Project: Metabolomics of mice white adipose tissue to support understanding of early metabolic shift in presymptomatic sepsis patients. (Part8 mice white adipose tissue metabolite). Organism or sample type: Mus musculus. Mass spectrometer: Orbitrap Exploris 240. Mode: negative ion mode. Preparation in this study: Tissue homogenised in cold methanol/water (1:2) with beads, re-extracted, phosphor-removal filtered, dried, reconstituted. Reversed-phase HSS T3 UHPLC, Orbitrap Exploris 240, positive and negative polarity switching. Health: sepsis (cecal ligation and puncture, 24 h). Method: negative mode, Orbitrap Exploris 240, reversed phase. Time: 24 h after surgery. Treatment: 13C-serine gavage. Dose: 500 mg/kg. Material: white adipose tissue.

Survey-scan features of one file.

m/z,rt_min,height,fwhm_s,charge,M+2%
149.046,1.33,7.3e4,10,-,-
247.963,1.33,6.3e4,5,-,-
141.868,1.33,6.1e4,9,-,-
220.815,1.33,5.4e4,4,-,-
220.083,1.34,3.9e5,5,1,-
266.088,1.34,3.2e5,5,1,-
216.099,1.34,2.3e5,3,-,-
119.035,1.34,2.3e5,5,-,-
361.011,1.34,6.2e4,3,-,-
313.881,1.35,2.9e5,3,-,-
349.857,1.35,2.8e5,3,-,-
110.985,1.35,2.2e5,3,-,-
175.072,1.35,2.0e5,3,-,-
384.918,1.35,2.0e5,3,1,-
307.892,1.35,1.7e5,3,-,-
354.976,1.35,1.6e5,4,-,-
259.816,1.35,1.4e5,5,-,-
290.172,1.35,1.1e5,3,-,-
283.939,1.35,1.1e5,5,-,-
230.151,1.35,9.7e4,2,-,-
284.947,1.35,9.2e4,3,-,-
365.005,1.35,9.1e4,4,-,-
193.816,1.35,8.3e4,4,-,-
306.083,1.35,8.0e4,3,-,-
369.898,1.35,6.9e4,3,-,-
254.986,1.35,6.6e4,3,-,-
423.964,1.35,6.6e4,3,-,-
560.141,1.35,6.6e4,3,-,-
348.941,1.35,5.7e4,3,-,-
218.817,1.35,5.3e4,4,-,-
373.093,1.35,5.2e4,3,-,-
219.846,1.36,3.2e5,5,-,-
152.002,1.36,3.2e5,3,-,-
110.976,1.36,2.1e5,3,-,-
170.833,1.36,1.5e5,8,-,-
274.919,1.36,1.2e5,3,-,-
332.066,1.36,1.1e5,3,-,-
168.836,1.36,1.0e5,9,-,-
179.928,1.37,3.8e5,3,-,-
157.037,1.37,2.5e5,3,-,-
187.861,1.37,2.1e5,9,-,-
183.848,1.37,1.7e5,9,-,-
219.899,1.37,1.3e5,3,-,-
181.925,1.37,1.3e5,3,-,-
170.941,1.37,1.2e5,57,-,-
225.934,1.37,1.2e5,3,-,-
161.843,1.37,7.2e4,9,-,-
102.949,1.38,2.9e5,3,-,-
339.838,1.38,1.4e5,7,-,-
189.957,1.38,1.4e5,3,-,-
202.084,1.38,1.1e5,3,-,-
161.004,1.38,7.0e4,3,-,-
207.009,1.38,5.2e4,3,-,-
341.835,1.38,5.2e4,9,-,-
189.088,1.39,3.7e5,3,-,-
152.120,1.39,3.6e5,3,-,-
136.863,1.39,3.4e5,15,-,-
126.881,1.39,3.1e5,5,-,-
170.871,1.39,2.3e5,6,-,-
136.910,1.39,1.6e5,5,-,-
191.073,1.39,1.2e5,3,-,-
273.121,1.39,1.0e5,2,-,-
313.953,1.39,6.5e4,3,-,-
246.955,1.39,5.7e4,3,-,-
138.907,1.39,5.1e4,5,-,-
146.082,1.40,2.7e5,3,-,-
128.878,1.40,2.1e5,5,-,-
172.868,1.40,1.7e5,6,-,-
246.110,1.40,1.1e5,2,-,-
180.900,1.40,1.0e5,7,-,-
349.868,1.40,5.7e4,5,-,-
261.073,1.42,3.6e5,3,1,-
154.947,1.42,7.1e4,54,-,-
255.840,1.43,1.7e5,3,-,-
253.843,1.43,1.6e5,3,-,-
254.976,1.43,1.4e5,3,-,-
259.023,1.43,1.0e5,5,1,20
304.870,1.43,9.0e4,13,-,-
237.924,1.43,8.5e4,3,-,-
238.858,1.43,7.9e4,6,-,-
229.892,1.43,7.7e4,3,-,-
349.908,1.43,7.6e4,3,-,-
402.200,1.43,7.4e4,3,-,-
75.009,1.43,6.9e4,7,-,-
208.971,1.43,6.1e4,3,-,-
240.855,1.43,6.0e4,4,-,-
233.078,1.44,2.7e5,3,1,-
163.847,1.44,2.0e5,3,-,-
161.850,1.44,2.0e5,3,-,-
221.843,1.44,1.9e5,4,-,-
209.834,1.44,1.6e5,3,-,-
347.911,1.44,1.5e5,3,-,-
333.932,1.44,1.4e5,3,-,-
348.859,1.44,1.1e5,13,-,-
343.995,1.44,9.5e4,4,1,-
335.929,1.44,9.3e4,3,-,-
297.955,1.44,9.0e4,2,-,-
172.830,1.44,8.7e4,9,-,-
187.874,1.44,8.0e4,4,-,-
245.043,1.44,7.7e4,3,-,-
